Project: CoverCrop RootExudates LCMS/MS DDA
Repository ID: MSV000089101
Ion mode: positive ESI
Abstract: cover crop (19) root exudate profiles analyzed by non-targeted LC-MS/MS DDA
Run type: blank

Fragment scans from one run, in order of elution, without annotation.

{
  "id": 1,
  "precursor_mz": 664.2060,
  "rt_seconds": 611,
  "msms": [[179.129, 999], [180.141, 216], [182.115, 279], [189.050, 216], [306.159, 333], [317.986, 540], [338.094, 351], [360.362, 234], [362.041, 234], [395.314, 441], [544.236, 216], [553.250, 567], [554.243, 324], [554.266, 512], [555.146, 297], [555.242, 216], [555.274, 243], [561.318, 558], [576.381, 225], [605.532, 396], [624.342, 216], [642.216, 234]]
}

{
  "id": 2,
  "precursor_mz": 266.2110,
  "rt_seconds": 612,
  "msms": [[71.091, 176], [82.073, 169], [83.084, 163], [93.984, 200], [98.983, 318], [98.988, 999], [101.954, 182], [112.076, 278], [124.999, 315], [142.161, 188], [163.105, 351], [181.089, 224], [196.068, 176], [196.173, 257], [196.203, 176], [208.119, 218], [209.059, 169], [218.085, 169], [219.126, 315], [223.110, 272], [237.116, 272], [237.134, 321]]
}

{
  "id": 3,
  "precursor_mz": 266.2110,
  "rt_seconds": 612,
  "msms": [[81.070, 329], [95.084, 329], [98.984, 900], [98.992, 999], [99.076, 186], [101.955, 211], [105.077, 312], [121.097, 405], [131.088, 211], [140.001, 186], [142.126, 228], [149.133, 194], [152.082, 481], [165.123, 304], [167.143, 228], [170.156, 262], [171.105, 236], [184.875, 211], [195.113, 245], [199.120, 380], [224.137, 489], [248.236, 211]]
}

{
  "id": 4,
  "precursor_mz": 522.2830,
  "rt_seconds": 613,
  "msms": [[108.052, 629], [246.244, 481], [279.051, 555], [291.185, 500], [299.086, 722], [307.232, 870], [318.159, 481], [334.310, 500], [335.171, 999], [342.707, 703], [362.315, 463], [367.194, 703], [369.090, 500], [378.911, 611], [396.203, 648], [427.212, 703], [428.207, 703], [440.219, 611], [452.209, 500], [455.210, 906], [465.419, 500], [483.189, 777]]
}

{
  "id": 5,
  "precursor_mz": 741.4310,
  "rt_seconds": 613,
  "msms": [[181.052, 43], [352.245, 41], [357.283, 49], [398.320, 46], [406.232, 95], [409.252, 49], [424.219, 51], [434.270, 54], [442.505, 54], [447.277, 44], [513.743, 51], [561.104, 56], [575.386, 76], [605.346, 56], [613.404, 63], [614.319, 107], [619.039, 43], [633.314, 82], [661.413, 46], [701.357, 87], [702.384, 56], [741.423, 999]]
}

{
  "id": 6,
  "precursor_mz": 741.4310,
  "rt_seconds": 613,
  "msms": [[105.072, 43], [139.037, 38], [139.077, 30], [326.116, 66], [331.291, 30], [447.328, 46], [448.233, 38], [581.661, 31], [596.636, 53], [599.338, 47], [619.257, 31], [641.798, 46], [655.851, 37], [668.407, 50], [679.676, 55], [681.411, 35], [696.107, 38], [701.006, 46], [701.400, 32], [705.339, 31], [724.411, 38], [741.434, 999]]
}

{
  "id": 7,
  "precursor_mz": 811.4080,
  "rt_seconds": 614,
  "msms": [[193.087, 51], [337.284, 36], [371.161, 51], [372.160, 34], [422.903, 34], [455.325, 29], [487.262, 50], [530.269, 34], [547.238, 39], [582.245, 36], [611.310, 40], [636.193, 35], [639.141, 31], [698.309, 35], [727.390, 30], [728.953, 40], [744.100, 39], [753.889, 33], [767.402, 57], [771.281, 52], [793.567, 36], [811.416, 999]]
}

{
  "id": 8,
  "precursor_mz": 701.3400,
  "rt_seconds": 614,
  "msms": [[210.088, 290], [222.115, 348], [278.156, 463], [371.149, 476], [371.171, 558], [417.031, 302], [460.223, 279], [486.785, 337], [487.188, 999], [491.114, 442], [495.278, 581], [505.841, 674], [537.313, 523], [577.318, 314], [602.306, 290], [608.228, 279], [619.390, 348], [622.773, 279], [651.881, 465], [656.185, 360], [660.976, 314], [662.101, 674]]
}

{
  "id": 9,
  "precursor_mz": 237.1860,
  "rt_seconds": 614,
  "msms": [[67.055, 54], [94.072, 54], [95.039, 159], [121.104, 54], [130.080, 71], [136.892, 74], [137.114, 74], [165.072, 100], [166.079, 68], [179.085, 65], [182.098, 57], [187.047, 57], [192.092, 63], [194.087, 59], [194.098, 106], [195.107, 191], [207.014, 71], [208.112, 716], [209.120, 120], [222.114, 68], [222.129, 120], [223.136, 999]]
}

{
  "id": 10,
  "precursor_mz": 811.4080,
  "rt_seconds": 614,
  "msms": [[133.082, 40], [370.284, 35], [371.117, 37], [372.170, 37], [375.196, 44], [443.172, 112], [463.167, 60], [505.218, 57], [511.382, 38], [515.119, 108], [542.051, 40], [545.033, 73], [591.004, 62], [666.666, 53], [729.295, 97], [731.268, 38], [755.427, 55], [759.380, 37], [770.938, 38], [781.804, 38], [794.459, 48], [811.410, 999]]
}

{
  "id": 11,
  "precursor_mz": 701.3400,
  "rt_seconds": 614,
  "msms": [[110.030, 383], [193.105, 549], [263.212, 549], [266.110, 416], [352.237, 433], [353.237, 433], [367.240, 549], [371.167, 683], [389.272, 400], [413.225, 449], [423.333, 416], [429.140, 616], [446.265, 500], [516.216, 816], [533.231, 716], [542.112, 566], [603.036, 999], [603.382, 549], [619.376, 749], [625.323, 400], [632.333, 466], [692.353, 400]]
}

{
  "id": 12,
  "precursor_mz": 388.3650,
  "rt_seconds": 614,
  "msms": [[91.054, 321], [92.057, 30], [296.332, 999], [297.337, 90]]
}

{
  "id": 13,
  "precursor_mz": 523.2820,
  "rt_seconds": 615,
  "msms": [[61.051, 388], [153.093, 407], [156.106, 666], [177.098, 500], [179.107, 388], [222.159, 481], [267.157, 500], [279.159, 444], [368.199, 518], [371.167, 426], [372.184, 740], [379.183, 481], [385.292, 703], [401.178, 574], [423.257, 462], [448.325, 481], [482.333, 999], [484.201, 481], [488.357, 611], [504.289, 537], [506.368, 444], [507.221, 647]]
}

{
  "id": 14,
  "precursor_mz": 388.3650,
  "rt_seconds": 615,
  "msms": [[91.056, 390], [296.332, 999], [297.337, 140]]
}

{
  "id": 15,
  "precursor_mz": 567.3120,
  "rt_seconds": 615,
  "msms": [[153.020, 599], [177.116, 679], [180.906, 480], [187.097, 480], [217.105, 480], [280.262, 539], [326.221, 500], [339.157, 599], [351.143, 500], [371.188, 519], [426.522, 519], [429.227, 699], [442.165, 599], [443.814, 480], [447.498, 659], [471.310, 559], [501.708, 999], [506.279, 519], [507.279, 480], [513.331, 480], [527.153, 480], [549.369, 500]]
}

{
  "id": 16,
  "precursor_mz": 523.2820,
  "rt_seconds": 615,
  "msms": [[106.072, 833], [112.110, 485], [134.015, 427], [198.214, 407], [273.171, 582], [324.115, 446], [332.176, 427], [335.170, 639], [343.095, 465], [345.208, 427], [353.175, 446], [363.159, 485], [368.190, 698], [371.173, 999], [379.194, 679], [389.268, 465], [392.196, 465], [442.262, 523], [442.800, 582], [483.233, 504], [483.280, 465], [507.277, 659]]
}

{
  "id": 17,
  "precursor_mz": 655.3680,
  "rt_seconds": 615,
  "msms": [[133.085, 564], [144.065, 589], [209.152, 615], [212.126, 948], [215.043, 666], [247.134, 948], [289.149, 564], [331.123, 922], [344.717, 794], [369.246, 717], [372.247, 692], [407.163, 999], [417.048, 615], [430.326, 743], [437.291, 743], [492.908, 640], [493.281, 692], [517.282, 615], [537.065, 743], [556.398, 692], [645.814, 589], [651.383, 692]]
}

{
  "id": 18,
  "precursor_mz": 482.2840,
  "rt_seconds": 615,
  "msms": [[71.087, 379], [81.070, 632], [112.109, 205], [149.132, 340], [163.098, 237], [175.148, 229], [180.098, 198], [195.178, 245], [203.180, 269], [203.195, 332], [205.167, 221], [222.194, 205], [247.195, 269], [247.210, 348], [254.171, 198], [363.281, 205], [400.191, 198], [402.013, 205], [423.355, 458], [441.382, 213], [442.262, 198], [482.280, 999]]
}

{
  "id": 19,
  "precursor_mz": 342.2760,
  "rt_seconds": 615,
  "msms": [[97.068, 351], [109.104, 301], [111.118, 326], [117.078, 251], [128.062, 226], [134.100, 577], [135.097, 238], [137.059, 226], [156.070, 251], [171.114, 226], [214.914, 251], [219.069, 401], [255.171, 314], [261.155, 238], [265.166, 251], [274.129, 226], [296.178, 351], [296.318, 238], [301.070, 720], [301.084, 999], [302.086, 515], [312.192, 452]]
}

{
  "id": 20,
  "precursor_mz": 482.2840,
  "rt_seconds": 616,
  "msms": [[149.130, 225], [171.104, 261], [177.111, 225], [192.099, 315], [203.187, 225], [216.182, 261], [216.194, 999], [228.182, 243], [233.185, 252], [281.220, 540], [285.183, 261], [314.145, 297], [336.394, 288], [338.074, 252], [357.138, 252], [360.129, 243], [375.180, 333], [403.864, 369], [424.381, 324], [441.289, 549], [442.303, 333], [465.240, 468]]
}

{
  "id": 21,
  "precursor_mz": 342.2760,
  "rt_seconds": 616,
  "msms": [[89.070, 999], [121.102, 272], [133.100, 532], [135.100, 259], [156.983, 246], [182.869, 324], [215.085, 311], [221.071, 298], [221.902, 259], [232.201, 259], [244.130, 246], [244.171, 285], [255.096, 636], [256.176, 415], [270.194, 259], [275.226, 376], [283.165, 259], [302.091, 662], [302.168, 285], [302.246, 272], [310.090, 298], [325.215, 298]]
}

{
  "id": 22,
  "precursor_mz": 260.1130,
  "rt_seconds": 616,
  "msms": [[91.051, 55], [111.082, 64], [118.921, 55], [132.085, 55], [145.071, 97], [149.115, 66], [170.108, 69], [176.104, 64], [177.086, 58], [201.171, 113], [205.149, 72], [216.176, 58], [217.085, 55], [230.087, 69], [231.099, 55], [241.086, 77], [244.108, 166], [245.098, 61], [245.123, 999], [245.236, 105], [246.120, 108], [260.114, 105]]
}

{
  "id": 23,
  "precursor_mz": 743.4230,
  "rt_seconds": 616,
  "msms": [[149.097, 96], [184.075, 63], [303.212, 78], [338.231, 63], [343.147, 57], [371.158, 117], [405.288, 108], [437.136, 57], [443.266, 63], [462.201, 60], [481.105, 63], [577.081, 69], [597.354, 57], [658.928, 60], [661.962, 72], [663.288, 60], [685.201, 99], [700.272, 84], [700.472, 90], [703.355, 178], [703.458, 60], [743.419, 999]]
}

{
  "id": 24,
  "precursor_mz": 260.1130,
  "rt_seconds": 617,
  "msms": [[93.061, 137], [106.065, 88], [119.080, 88], [121.106, 147], [129.069, 88], [159.030, 215], [165.080, 162], [173.026, 93], [173.071, 117], [196.089, 122], [197.131, 98], [204.140, 88], [211.084, 113], [218.101, 117], [219.109, 103], [230.101, 176], [230.801, 93], [231.091, 201], [244.118, 117], [245.118, 999], [245.130, 524], [246.129, 137]]
}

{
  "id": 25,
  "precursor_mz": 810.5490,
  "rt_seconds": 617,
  "msms": [[89.064, 116], [97.068, 106], [131.066, 136], [131.076, 160], [133.087, 106], [177.112, 106], [223.137, 81], [237.158, 76], [291.240, 125], [291.249, 114], [309.195, 160], [379.281, 81], [441.283, 76], [445.315, 73], [466.261, 92], [552.164, 73], [590.974, 160], [729.295, 171], [787.869, 109], [793.535, 607], [794.528, 296], [810.548, 999]]
}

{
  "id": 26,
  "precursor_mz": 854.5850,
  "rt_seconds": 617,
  "msms": [[89.064, 93], [131.076, 37], [133.086, 70], [175.091, 52], [335.262, 60], [449.339, 52], [529.173, 33], [556.424, 37], [586.102, 33], [645.289, 57], [652.337, 51], [673.815, 45], [736.329, 72], [810.305, 37], [820.516, 33], [837.553, 56], [837.579, 47], [838.543, 156], [838.571, 60], [849.137, 89], [850.667, 43], [854.598, 999]]
}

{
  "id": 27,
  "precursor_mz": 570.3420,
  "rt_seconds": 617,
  "msms": [[122.065, 803], [129.023, 695], [136.076, 543], [166.092, 521], [221.150, 521], [299.236, 543], [329.130, 738], [361.234, 608], [363.243, 869], [371.168, 803], [374.177, 717], [403.244, 629], [409.246, 629], [413.181, 586], [443.267, 717], [449.211, 825], [500.391, 956], [525.338, 803], [530.324, 999], [535.311, 652], [537.323, 543], [555.336, 564]]
}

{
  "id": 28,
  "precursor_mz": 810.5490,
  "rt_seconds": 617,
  "msms": [[133.090, 149], [151.092, 81], [175.093, 87], [175.106, 84], [211.141, 81], [221.137, 151], [265.180, 122], [291.229, 226], [336.263, 116], [350.695, 110], [397.253, 125], [521.143, 90], [679.639, 139], [729.289, 165], [764.329, 119], [771.270, 98], [779.785, 313], [793.320, 96], [793.517, 137], [793.551, 197], [794.538, 463], [810.555, 999]]
}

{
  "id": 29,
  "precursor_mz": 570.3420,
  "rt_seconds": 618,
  "msms": [[85.101, 248], [89.059, 195], [200.125, 180], [247.209, 391], [262.173, 218], [280.236, 278], [303.203, 240], [328.262, 173], [343.138, 180], [343.209, 165], [370.227, 270], [371.161, 323], [371.204, 195], [387.236, 195], [443.000, 180], [529.295, 180], [530.304, 466], [531.040, 180], [534.291, 195], [552.381, 180], [554.218, 165], [570.338, 999]]
}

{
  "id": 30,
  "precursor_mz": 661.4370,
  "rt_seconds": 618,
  "msms": [[89.062, 659], [131.068, 247], [133.082, 505], [133.091, 237], [153.104, 247], [173.096, 216], [175.116, 247], [177.112, 309], [191.107, 247], [252.146, 247], [255.165, 361], [291.234, 999], [327.165, 258], [347.833, 453], [371.162, 268], [374.237, 289], [491.283, 227], [493.080, 227], [523.817, 525], [576.829, 484], [619.302, 484], [652.948, 278]]
}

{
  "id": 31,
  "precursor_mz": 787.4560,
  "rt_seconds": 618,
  "msms": [[210.117, 32], [239.160, 55], [241.191, 32], [361.276, 53], [499.121, 32], [516.117, 34], [566.772, 34], [640.151, 35], [649.664, 195], [664.937, 43], [696.707, 134], [705.180, 56], [706.967, 40], [716.296, 71], [719.342, 53], [720.329, 35], [720.352, 35], [741.269, 43], [770.941, 192], [772.614, 44], [778.486, 55], [787.462, 999]]
}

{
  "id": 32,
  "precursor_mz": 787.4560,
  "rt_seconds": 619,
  "msms": [[302.124, 23], [302.907, 26], [366.678, 23], [433.213, 27], [433.234, 26], [439.122, 23], [462.280, 36], [473.129, 23], [548.358, 23], [614.390, 26], [614.886, 62], [615.673, 40], [643.331, 27], [644.026, 45], [659.403, 25], [687.947, 32], [704.155, 27], [706.296, 25], [709.305, 32], [719.368, 30], [774.246, 38], [787.467, 999]]
}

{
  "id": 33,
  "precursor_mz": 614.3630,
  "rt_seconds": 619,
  "msms": [[133.088, 500], [134.094, 673], [145.069, 565], [210.088, 521], [218.124, 500], [253.199, 543], [304.132, 738], [337.225, 565], [364.187, 500], [397.251, 500], [443.262, 934], [462.302, 869], [496.379, 565], [497.275, 652], [517.230, 543], [531.315, 543], [554.289, 587], [563.825, 608], [573.287, 608], [579.328, 999], [581.775, 587], [611.320, 717]]
}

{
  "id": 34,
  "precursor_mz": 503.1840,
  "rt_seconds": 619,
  "msms": [[133.096, 817], [163.119, 448], [174.027, 400], [217.152, 336], [279.149, 641], [287.119, 368], [319.223, 400], [349.179, 753], [370.313, 913], [380.115, 347], [380.134, 589], [381.108, 603], [381.121, 999], [386.677, 416], [406.198, 384], [421.239, 416], [422.112, 673], [423.222, 721], [459.359, 416], [463.138, 368], [463.287, 609], [493.811, 352]]
}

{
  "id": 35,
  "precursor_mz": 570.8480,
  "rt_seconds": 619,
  "msms": [[103.037, 434], [103.043, 539], [133.090, 368], [159.070, 276], [161.093, 579], [247.204, 355], [268.147, 316], [285.193, 289], [288.154, 552], [294.187, 342], [313.160, 999], [351.706, 381], [377.083, 381], [381.125, 500], [387.159, 592], [409.745, 289], [429.107, 276], [487.274, 342], [503.242, 316], [511.221, 408], [522.288, 394], [552.369, 329]]
}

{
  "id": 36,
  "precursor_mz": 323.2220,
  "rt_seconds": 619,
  "msms": [[120.078, 350], [148.117, 385], [157.059, 438], [160.108, 350], [177.063, 421], [177.169, 508], [188.157, 421], [190.039, 438], [191.106, 385], [211.090, 350], [211.139, 421], [219.105, 999], [221.136, 893], [235.142, 456], [248.069, 473], [249.238, 718], [259.091, 456], [259.170, 508], [279.126, 421], [282.072, 754], [283.256, 368], [296.212, 631]]
}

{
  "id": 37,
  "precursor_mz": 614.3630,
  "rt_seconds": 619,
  "msms": [[89.058, 172], [133.089, 221], [144.066, 188], [301.072, 197], [309.167, 213], [322.223, 180], [333.226, 221], [358.060, 205], [371.246, 360], [387.136, 303], [393.184, 270], [409.195, 197], [439.231, 197], [441.757, 360], [474.241, 180], [479.374, 999], [480.577, 229], [503.321, 483], [575.068, 385], [584.861, 254], [594.260, 197], [597.431, 311]]
}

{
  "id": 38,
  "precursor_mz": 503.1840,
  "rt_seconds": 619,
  "msms": [[121.054, 236], [135.080, 218], [172.030, 200], [280.228, 227], [283.099, 272], [295.185, 263], [296.192, 590], [304.173, 427], [357.058, 281], [380.109, 209], [380.141, 508], [381.119, 999], [387.234, 291], [389.135, 227], [422.152, 745], [423.227, 454], [438.666, 218], [447.313, 508], [451.227, 500], [485.279, 218], [485.323, 236], [487.347, 218]]
}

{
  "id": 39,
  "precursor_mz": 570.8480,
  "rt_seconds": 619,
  "msms": [[125.090, 354], [133.085, 403], [133.095, 483], [140.092, 644], [144.077, 435], [178.121, 628], [204.148, 725], [248.886, 999], [253.174, 564], [306.164, 354], [309.124, 371], [327.190, 403], [331.034, 661], [371.169, 789], [382.175, 403], [400.338, 483], [417.136, 532], [447.210, 500], [513.109, 403], [530.291, 371], [541.340, 548], [546.739, 403]]
}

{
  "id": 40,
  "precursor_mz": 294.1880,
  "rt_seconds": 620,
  "msms": [[79.053, 454], [79.056, 224], [93.061, 205], [97.100, 230], [105.068, 179], [134.077, 256], [136.113, 205], [143.047, 316], [147.093, 709], [165.035, 999], [180.114, 273], [180.144, 282], [192.118, 222], [205.173, 205], [243.112, 222], [249.186, 205], [253.133, 299], [253.142, 290], [254.248, 222], [266.182, 248], [276.189, 342], [294.186, 790]]
}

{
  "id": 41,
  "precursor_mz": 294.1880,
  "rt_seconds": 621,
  "msms": [[67.050, 236], [69.075, 251], [77.041, 198], [91.053, 418], [105.076, 801], [121.101, 160], [124.088, 327], [133.062, 999], [133.072, 650], [134.074, 175], [135.079, 304], [141.112, 167], [147.990, 182], [161.129, 349], [167.104, 182], [182.046, 182], [224.140, 258], [238.159, 175], [251.172, 182], [265.176, 167], [276.238, 395], [294.184, 848]]
}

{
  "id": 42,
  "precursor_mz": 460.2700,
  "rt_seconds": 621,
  "msms": [[85.107, 999], [89.059, 518], [119.054, 888], [119.082, 370], [173.136, 647], [193.087, 388], [201.169, 481], [219.176, 370], [245.117, 388], [259.127, 407], [261.201, 629], [264.147, 444], [264.200, 962], [272.212, 444], [334.153, 407], [336.765, 481], [367.123, 500], [376.320, 555], [387.331, 425], [389.414, 555], [401.179, 407], [420.274, 388]]
}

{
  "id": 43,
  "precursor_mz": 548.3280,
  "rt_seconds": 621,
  "msms": [[81.069, 799], [109.099, 416], [121.073, 666], [123.116, 483], [151.149, 383], [194.134, 466], [227.056, 716], [231.115, 416], [236.091, 400], [238.147, 500], [268.310, 416], [312.159, 449], [315.206, 549], [316.188, 416], [339.259, 500], [341.084, 416], [385.121, 683], [393.236, 433], [445.237, 483], [467.077, 483], [514.349, 999], [531.403, 533]]
}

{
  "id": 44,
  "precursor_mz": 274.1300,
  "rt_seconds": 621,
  "msms": [[88.072, 52], [118.066, 49], [149.135, 101], [156.091, 57], [159.119, 59], [177.117, 64], [177.170, 54], [184.098, 59], [188.104, 66], [203.087, 52], [210.106, 59], [219.126, 54], [231.116, 52], [233.132, 106], [245.135, 123], [246.114, 98], [246.135, 98], [256.099, 52], [258.231, 57], [259.136, 999], [260.136, 194], [260.146, 70]]
}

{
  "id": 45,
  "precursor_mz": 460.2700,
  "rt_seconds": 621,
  "msms": [[85.105, 930], [99.087, 413], [137.091, 413], [144.077, 551], [145.061, 379], [237.057, 431], [239.149, 568], [249.181, 809], [259.198, 396], [267.179, 999], [277.128, 758], [278.161, 689], [281.207, 861], [287.946, 482], [334.294, 655], [337.124, 638], [347.173, 379], [373.277, 448], [376.314, 465], [419.235, 568], [421.135, 620], [451.691, 413]]
}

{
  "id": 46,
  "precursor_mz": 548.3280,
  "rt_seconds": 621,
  "msms": [[87.044, 207], [99.047, 377], [100.117, 321], [172.083, 226], [267.058, 207], [288.163, 302], [306.145, 226], [368.193, 255], [371.162, 226], [371.175, 236], [373.278, 226], [431.339, 311], [451.385, 207], [469.188, 217], [479.786, 245], [488.235, 236], [509.249, 999], [509.310, 207], [516.292, 283], [516.310, 226], [530.328, 236], [548.321, 720]]
}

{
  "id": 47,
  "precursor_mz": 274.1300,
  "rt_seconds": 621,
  "msms": [[77.042, 146], [83.084, 82], [95.087, 96], [106.091, 121], [121.102, 75], [122.061, 128], [133.045, 68], [175.113, 96], [191.090, 93], [211.042, 71], [217.105, 96], [229.205, 107], [231.180, 153], [233.127, 89], [238.247, 71], [244.103, 71], [245.123, 71], [246.139, 75], [259.111, 78], [259.133, 999], [260.125, 143], [260.138, 211]]
}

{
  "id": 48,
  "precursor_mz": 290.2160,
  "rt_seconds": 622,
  "msms": [[83.086, 354], [110.067, 323], [119.092, 338], [120.033, 768], [124.076, 354], [149.136, 446], [150.140, 384], [173.066, 999], [180.138, 354], [187.036, 584], [206.997, 538], [208.057, 354], [214.092, 369], [217.188, 323], [219.120, 323], [229.989, 369], [234.123, 354], [244.218, 430], [249.149, 400], [249.994, 384], [260.144, 323], [275.165, 538]]
}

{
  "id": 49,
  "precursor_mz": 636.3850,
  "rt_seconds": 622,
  "msms": [[273.225, 81], [278.154, 81], [292.240, 148], [295.193, 112], [356.250, 105], [364.064, 74], [395.202, 77], [425.369, 95], [444.716, 88], [459.270, 74], [461.738, 165], [495.396, 88], [510.977, 84], [513.076, 74], [539.768, 84], [556.293, 74], [569.316, 109], [577.300, 88], [582.275, 91], [594.322, 102], [619.417, 84], [636.394, 999]]
}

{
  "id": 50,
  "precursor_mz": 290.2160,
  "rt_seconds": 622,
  "msms": [[93.072, 635], [95.086, 885], [105.061, 500], [105.985, 613], [109.098, 976], [121.097, 976], [159.075, 999], [161.098, 522], [175.054, 568], [186.099, 749], [189.167, 885], [190.076, 476], [192.178, 885], [195.960, 545], [207.117, 681], [245.205, 726], [247.139, 999], [248.990, 545], [260.142, 840], [274.153, 545], [274.239, 726], [288.236, 545]]
}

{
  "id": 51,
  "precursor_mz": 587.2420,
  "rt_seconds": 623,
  "msms": [[120.089, 105], [121.105, 70], [150.095, 110], [187.109, 60], [199.145, 60], [240.199, 110], [249.203, 140], [291.046, 115], [297.244, 65], [327.155, 999], [328.142, 77], [328.158, 75], [328.172, 205], [407.127, 117], [443.147, 60], [461.294, 115], [485.091, 75], [490.373, 62], [526.467, 262], [541.857, 62], [561.671, 80], [569.291, 72]]
}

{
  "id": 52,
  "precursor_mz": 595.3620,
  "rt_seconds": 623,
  "msms": [[163.152, 312], [191.116, 350], [217.087, 512], [292.217, 450], [319.093, 537], [332.110, 312], [359.183, 762], [364.137, 387], [386.161, 437], [454.351, 300], [454.362, 618], [455.197, 400], [455.367, 487], [477.414, 337], [483.057, 312], [533.250, 287], [549.279, 300], [555.284, 999], [556.268, 312], [562.600, 375], [580.010, 275], [586.803, 337]]
}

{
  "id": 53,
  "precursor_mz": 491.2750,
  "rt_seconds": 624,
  "msms": [[113.123, 674], [133.104, 625], [139.069, 500], [163.066, 600], [209.121, 674], [221.062, 500], [264.211, 600], [311.034, 800], [311.134, 600], [323.112, 724], [332.168, 625], [349.184, 625], [356.260, 600], [361.240, 774], [367.154, 674], [368.177, 549], [369.779, 650], [371.313, 575], [377.201, 600], [380.169, 724], [433.292, 999], [451.245, 999]]
}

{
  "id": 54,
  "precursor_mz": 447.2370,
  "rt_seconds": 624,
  "msms": [[81.075, 551], [95.081, 351], [111.120, 417], [122.025, 434], [124.087, 317], [192.844, 334], [203.097, 367], [214.948, 551], [217.046, 384], [221.160, 451], [224.059, 384], [227.105, 317], [275.158, 584], [311.177, 334], [313.848, 534], [362.032, 618], [366.315, 334], [384.310, 367], [385.790, 317], [401.258, 999], [401.270, 334], [407.232, 484]]
}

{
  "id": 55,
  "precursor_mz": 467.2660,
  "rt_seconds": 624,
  "msms": [[89.062, 211], [89.068, 81], [133.085, 40], [133.095, 165], [135.083, 47], [165.101, 42], [258.208, 47], [262.323, 38], [283.184, 36], [310.935, 72], [353.207, 35], [373.244, 34], [380.292, 31], [385.183, 999], [386.178, 108], [389.308, 30], [427.236, 35], [437.279, 61], [451.187, 31]]
}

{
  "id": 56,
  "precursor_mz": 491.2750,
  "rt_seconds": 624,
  "msms": [[122.103, 518], [127.117, 999], [233.084, 388], [246.162, 481], [273.046, 851], [278.825, 425], [294.159, 425], [299.992, 444], [305.130, 814], [307.240, 444], [365.188, 444], [368.150, 481], [369.146, 444], [372.150, 463], [397.155, 444], [402.968, 388], [429.374, 647], [435.185, 721], [444.314, 500], [446.131, 703], [451.265, 425], [452.844, 758]]
}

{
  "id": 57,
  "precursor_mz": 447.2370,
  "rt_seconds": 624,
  "msms": [[109.100, 414], [114.062, 400], [117.073, 314], [117.099, 899], [119.085, 328], [139.052, 343], [165.088, 314], [168.133, 300], [170.059, 343], [179.147, 785], [199.221, 542], [233.070, 485], [245.116, 314], [264.175, 385], [303.171, 371], [307.114, 414], [310.217, 471], [321.184, 443], [377.201, 343], [387.298, 357], [391.215, 999], [406.263, 343]]
}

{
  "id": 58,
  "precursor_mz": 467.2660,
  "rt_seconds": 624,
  "msms": [[83.071, 70], [87.047, 70], [89.060, 397], [109.097, 82], [133.083, 564], [177.121, 76], [179.109, 73], [184.076, 105], [223.134, 79], [227.161, 70], [238.184, 67], [248.100, 70], [265.191, 67], [283.178, 237], [366.753, 82], [385.164, 140], [385.184, 999], [398.215, 73], [425.318, 85], [427.291, 85], [438.292, 76], [462.103, 70]]
}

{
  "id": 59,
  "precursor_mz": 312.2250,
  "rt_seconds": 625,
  "msms": [[91.063, 270], [112.929, 639], [112.981, 210], [121.095, 340], [135.101, 390], [147.122, 330], [148.120, 200], [156.888, 280], [161.137, 210], [167.041, 280], [168.073, 240], [178.963, 210], [179.080, 240], [208.123, 370], [221.090, 500], [226.076, 280], [242.156, 250], [243.086, 350], [256.206, 220], [284.236, 260], [295.230, 210], [296.170, 999]]
}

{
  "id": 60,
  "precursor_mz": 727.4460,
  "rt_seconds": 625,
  "msms": [[137.138, 578], [174.031, 508], [240.964, 526], [293.217, 561], [299.163, 421], [357.064, 421], [395.192, 701], [395.246, 841], [405.268, 491], [424.200, 999], [443.342, 508], [478.268, 631], [537.009, 631], [555.254, 438], [581.815, 578], [597.992, 666], [598.184, 421], [643.172, 508], [643.211, 684], [668.383, 368], [670.374, 421], [687.110, 386]]
}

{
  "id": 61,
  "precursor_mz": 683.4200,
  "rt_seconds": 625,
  "msms": [[189.167, 810], [196.121, 999], [210.087, 448], [289.103, 379], [295.128, 448], [301.076, 396], [342.023, 500], [395.184, 827], [451.174, 482], [469.225, 413], [521.201, 585], [556.378, 585], [563.036, 413], [566.312, 551], [621.142, 568], [623.967, 585], [635.285, 362], [636.362, 448], [639.422, 379], [644.357, 758], [648.358, 637], [653.429, 517]]
}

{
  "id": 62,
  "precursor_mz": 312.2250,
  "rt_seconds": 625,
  "msms": [[89.007, 407], [97.102, 339], [98.102, 339], [103.924, 440], [105.050, 407], [109.101, 356], [125.012, 491], [128.991, 508], [142.079, 407], [157.045, 559], [169.103, 356], [202.121, 423], [211.063, 999], [225.068, 389], [239.085, 356], [239.099, 965], [253.106, 712], [259.063, 356], [269.122, 423], [271.146, 356], [294.219, 356], [296.164, 965]]
}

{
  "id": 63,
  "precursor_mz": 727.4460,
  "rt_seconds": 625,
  "msms": [[260.068, 70], [282.233, 50], [320.162, 168], [326.183, 54], [399.027, 48], [437.833, 54], [461.344, 81], [467.267, 54], [480.026, 94], [510.170, 57], [526.239, 57], [558.332, 87], [585.233, 70], [627.782, 57], [637.757, 74], [646.639, 46], [682.195, 54], [687.214, 59], [688.155, 46], [688.323, 48], [718.736, 74], [727.456, 999]]
}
